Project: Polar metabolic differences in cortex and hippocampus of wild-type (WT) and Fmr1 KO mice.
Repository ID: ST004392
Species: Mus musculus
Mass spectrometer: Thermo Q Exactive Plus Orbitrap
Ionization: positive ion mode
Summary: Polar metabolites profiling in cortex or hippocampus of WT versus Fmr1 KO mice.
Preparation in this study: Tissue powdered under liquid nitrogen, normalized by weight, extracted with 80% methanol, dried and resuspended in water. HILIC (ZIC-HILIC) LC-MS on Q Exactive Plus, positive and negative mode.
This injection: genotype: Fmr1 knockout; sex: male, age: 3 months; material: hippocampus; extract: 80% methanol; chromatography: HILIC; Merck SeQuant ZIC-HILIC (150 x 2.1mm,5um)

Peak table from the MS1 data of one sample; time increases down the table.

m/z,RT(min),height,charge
242.151,6.90,9.0e4,-
251.054,6.90,7.3e4,-
814.327,6.92,1.7e5,-
116.084,6.92,1.5e5,-
889.248,6.92,1.5e5,-
804.848,6.92,1.4e5,-
163.053,6.92,1.3e5,-
290.160,6.92,1.0e5,-
120.089,6.92,7.5e4,-
247.165,6.94,3.2e5,-
230.158,6.94,1.9e5,-
766.302,6.94,1.6e5,-
137.060,6.94,1.1e5,-
242.019,6.94,8.3e4,-
95.050,6.97,4.8e5,-
118.123,6.97,1.2e5,-
226.045,6.99,5.0e5,-
374.239,6.99,2.0e5,-
115.050,6.99,1.2e5,-
171.100,6.99,1.1e5,-
219.098,6.99,1.1e5,-
103.055,6.99,9.0e4,-
689.124,7.02,4.5e5,-
810.131,7.02,1.8e5,-
147.085,7.02,1.6e5,-
204.063,7.02,1.4e5,-
279.101,7.02,7.9e4,-
279.093,7.04,1.7e5,-
243.095,7.04,1.5e5,-
254.123,7.04,1.0e5,-
162.100,7.06,4.6e5,-
144.065,7.06,4.6e5,-
104.107,7.06,4.3e5,-
162.131,7.06,4.0e5,-
118.065,7.06,3.9e5,-
100.076,7.06,3.9e5,-
830.231,7.06,2.5e5,-
121.065,7.06,1.7e5,-
369.213,7.06,1.6e5,-
746.633,7.06,1.4e5,-
164.113,7.06,1.3e5,-
940.881,7.06,1.2e5,-
134.081,7.09,5.2e5,-
175.058,7.09,4.3e5,-
162.125,7.09,4.1e5,-
162.097,7.09,3.8e5,-
162.090,7.09,3.4e5,-
746.299,7.09,2.6e5,-
778.091,7.09,2.5e5,-
350.101,7.09,1.3e5,-
825.479,7.11,1.9e5,-
101.060,7.11,1.7e5,-
766.158,7.11,1.6e5,-
746.383,7.14,4.4e5,-
162.046,7.14,3.7e5,-
246.145,7.14,2.1e5,-
201.123,7.14,1.4e5,-
330.073,7.16,2.2e5,-
153.041,7.16,1.7e5,-
128.071,7.16,1.4e5,-
161.130,7.18,2.4e5,-
213.063,7.18,2.3e5,-
151.096,7.18,2.0e5,-
188.035,7.18,1.3e5,-
766.517,7.18,1.3e5,-
131.118,7.18,1.2e5,-
144.927,7.18,1.0e5,-
132.077,7.18,8.3e4,-
82.014,7.21,3.5e5,-
160.126,7.21,3.2e5,-
197.090,7.23,5.3e5,-
160.140,7.23,3.3e5,-
947.690,7.23,2.2e5,-
244.129,7.23,1.8e5,-
778.155,7.23,1.7e5,-
85.029,7.23,1.6e5,-
243.108,7.23,1.3e5,-
105.074,7.23,1.2e5,-
162.180,7.26,3.1e5,-
274.187,7.26,1.0e5,-
144.102,7.28,2.1e5,-
165.120,7.28,1.7e5,-
128.954,7.28,1.7e5,-
97.992,7.28,1.1e5,-
373.321,7.28,9.8e4,-
284.961,7.28,9.3e4,-
112.076,7.30,4.1e5,-
829.900,7.30,2.7e5,-
111.056,7.30,1.3e5,-
203.139,7.33,4.0e5,-
778.219,7.33,3.1e5,-
778.341,7.33,2.4e5,-
129.066,7.33,1.6e5,-
233.063,7.33,1.1e5,-
172.169,7.33,8.9e4,-
126.055,7.33,8.5e4,-
152.071,7.33,7.1e4,-
639.902,7.35,2.1e5,-
947.922,7.35,1.6e5,-
149.026,7.35,1.4e5,-
131.162,7.35,7.3e4,-
948.021,7.38,8.7e4,-
156.102,7.38,7.1e4,-
596.077,7.40,3.9e5,-
279.118,7.40,1.7e5,-
91.030,7.40,9.1e4,-
417.376,7.40,9.0e4,-
119.090,7.42,4.5e5,-
87.092,7.42,4.3e5,-
146.980,7.42,4.0e5,-
276.144,7.42,4.0e5,-
203.102,7.42,2.3e5,-
344.091,7.42,2.0e5,-
947.742,7.42,1.3e5,-
183.186,7.42,1.3e5,-
94.066,7.42,1.1e5,-
222.097,7.42,1.0e5,-
766.374,7.42,1.0e5,-
766.732,7.42,9.7e4,-
125.107,7.42,8.5e4,-
128.107,7.42,8.2e4,-
81.045,7.42,7.8e4,-
112.051,7.42,7.7e4,-
204.123,7.42,6.7e4,-
118.091,7.42,6.4e4,-
894.019,7.45,1.3e5,-
125.038,7.45,8.2e4,-
428.275,7.45,7.5e4,-
112.087,7.45,7.4e4,-
262.128,7.47,3.9e5,-
180.087,7.47,3.3e5,-
269.039,7.47,3.0e5,-
422.106,7.47,1.4e5,-
173.021,7.47,1.2e5,-
285.013,7.47,8.1e4,-
291.021,7.47,6.7e4,-
203.053,7.50,3.1e5,-
127.050,7.50,1.0e5,-
778.282,7.50,9.0e4,-
158.165,7.50,7.2e4,-
406.132,7.52,4.6e5,1
259.092,7.55,5.5e5,1
322.107,7.55,1.8e5,-
738.725,7.55,1.0e5,-
236.113,7.55,7.0e4,-
118.082,7.55,5.8e4,-
123.041,7.57,4.9e5,-
293.063,7.57,3.7e5,-
291.155,7.57,1.7e5,-
340.198,7.57,1.3e5,-
275.135,7.57,1.3e5,-
270.119,7.57,1.1e5,-
384.150,7.57,1.1e5,-
271.143,7.57,9.6e4,-
893.850,7.57,8.7e4,-
766.520,7.57,8.0e4,-
168.069,7.57,7.2e4,-
232.043,7.57,6.8e4,-
400.132,7.57,6.3e4,-
140.011,7.57,6.2e4,-
107.071,7.57,5.7e4,-
201.016,7.59,4.4e5,-
222.998,7.59,1.5e5,-
738.632,7.59,1.3e5,-
773.757,7.59,1.0e5,-
441.155,7.59,9.2e4,-
140.995,7.59,7.2e4,-
164.128,7.59,6.0e4,-
316.284,7.59,5.8e4,-
298.097,7.59,5.8e4,-
127.087,7.59,4.9e4,-
300.165,7.62,5.3e5,-
738.588,7.62,1.5e5,-
429.208,7.62,1.2e5,-
389.104,7.62,7.8e4,-
178.036,7.62,6.5e4,-
248.113,7.64,5.0e5,-
639.973,7.64,1.6e5,-
260.171,7.64,1.3e5,-
255.107,7.64,7.9e4,-
215.223,7.64,7.1e4,-
176.128,7.67,4.2e5,-
89.071,7.67,6.3e4,-
689.356,7.69,1.7e5,-
128.071,7.69,1.7e5,-
689.433,7.69,1.1e5,-
330.059,7.69,1.0e5,-
212.084,7.69,9.0e4,-
324.217,7.69,7.6e4,-
279.101,7.69,6.7e4,-
855.256,7.69,6.0e4,-
263.074,7.72,4.4e5,-
174.076,7.72,3.7e5,-
349.117,7.72,3.6e5,-
402.094,7.72,2.9e5,-
219.098,7.72,2.9e5,-
276.192,7.72,2.9e5,-
688.815,7.72,2.5e5,-
314.084,7.72,2.2e5,-
350.101,7.72,1.4e5,-
